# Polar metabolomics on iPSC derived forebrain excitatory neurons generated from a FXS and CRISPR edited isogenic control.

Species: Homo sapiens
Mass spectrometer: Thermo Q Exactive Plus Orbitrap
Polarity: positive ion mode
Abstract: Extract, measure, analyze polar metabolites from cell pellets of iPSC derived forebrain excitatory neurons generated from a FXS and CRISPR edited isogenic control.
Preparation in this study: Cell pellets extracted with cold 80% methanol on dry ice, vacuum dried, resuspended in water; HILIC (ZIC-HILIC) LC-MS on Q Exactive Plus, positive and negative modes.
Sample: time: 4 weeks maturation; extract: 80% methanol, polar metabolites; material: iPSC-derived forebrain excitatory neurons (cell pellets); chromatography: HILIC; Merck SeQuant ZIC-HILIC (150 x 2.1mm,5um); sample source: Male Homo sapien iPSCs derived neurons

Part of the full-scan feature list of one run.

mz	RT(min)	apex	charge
227.125	8.26	2.8e5	-
170.033	8.26	2.3e5	-
130.069	8.26	1.4e5	-
194.077	8.26	9.6e4	-
221.186	8.26	9.2e4	-
448.143	8.29	1.6e5	-
125.038	8.29	1.3e5	-
156.991	8.31	1.9e5	-
198.112	8.31	1.1e5	-
89.108	8.31	9.6e4	-
217.129	8.34	3.7e5	-
331.092	8.34	2.3e5	-
348.070	8.34	2.3e5	-
146.980	8.34	2.1e5	-
126.055	8.34	1.7e5	-
147.057	8.34	1.0e5	-
521.126	8.34	9.4e4	-
207.014	8.34	8.6e4	-
120.063	8.34	7.1e4	-
180.102	8.34	6.3e4	-
207.107	8.34	5.9e4	-
110.060	8.36	1.7e5	-
169.986	8.36	1.5e5	-
148.097	8.36	1.2e5	-
118.065	8.36	1.1e5	-
147.133	8.36	1.0e5	-
202.108	8.36	9.3e4	-
477.161	8.36	8.3e4	-
169.134	8.36	6.8e4	-
708.078	8.36	6.5e4	-
96.064	8.36	4.7e4	-
170.062	8.38	4.5e5	1
402.128	8.38	2.3e5	-
337.097	8.38	2.2e5	-
229.118	8.38	2.1e5	-
315.127	8.38	1.7e5	-
112.040	8.38	1.6e5	-
130.097	8.38	1.3e5	-
107.061	8.38	1.3e5	-
147.088	8.38	1.1e5	-
130.059	8.38	1.0e5	-
73.790	8.38	8.9e4	-
147.100	8.38	8.9e4	-
225.054	8.38	7.4e4	-
82.066	8.38	7.2e4	-
82.014	8.38	6.6e4	-
129.055	8.38	6.0e4	-
148.112	8.38	5.4e4	-
126.022	8.41	3.7e5	-
445.165	8.41	3.0e5	-
85.029	8.41	2.4e5	-
542.068	8.41	2.0e5	-
79.042	8.41	1.8e5	-
182.085	8.41	1.2e5	-
154.087	8.41	1.1e5	-
222.112	8.41	9.4e4	-
220.040	8.41	9.1e4	-
306.181	8.41	9.1e4	-
371.047	8.41	8.7e4	-
129.139	8.41	6.7e4	-
428.036	8.41	6.7e4	-
461.183	8.41	6.1e4	-
199.108	8.41	6.0e4	-
193.059	8.41	5.0e4	-
144.982	8.43	4.3e5	-
185.032	8.43	2.9e5	-
80.050	8.43	2.7e5	-
315.115	8.43	2.6e5	-
189.123	8.43	1.6e5	-
358.164	8.43	1.2e5	-
353.074	8.43	1.2e5	-
124.041	8.43	1.0e5	-
95.013	8.43	8.9e4	-
96.045	8.43	8.8e4	-
213.123	8.43	6.3e4	-
255.097	8.43	6.3e4	-
854.142	8.43	6.2e4	-
85.052	8.43	5.5e4	-
131.047	8.46	4.2e5	-
686.098	8.46	3.0e5	1
190.051	8.46	1.1e5	-
527.142	8.46	9.7e4	-
505.148	8.46	7.7e4	-
127.123	8.46	5.4e4	-
130.042	8.48	2.1e5	-
147.094	8.48	1.6e5	-
130.069	8.48	1.5e5	-
226.050	8.48	1.5e5	-
130.098	8.48	1.4e5	-
146.165	8.48	1.3e5	-
85.042	8.48	1.2e5	-
192.044	8.48	8.3e4	-
181.097	8.48	8.0e4	-
210.133	8.48	7.3e4	-
116.107	8.48	6.9e4	-
564.050	8.48	5.0e4	-
261.144	8.50	2.5e5	-
359.091	8.50	2.1e5	-
210.072	8.50	1.1e5	-
130.036	8.50	1.0e5	-
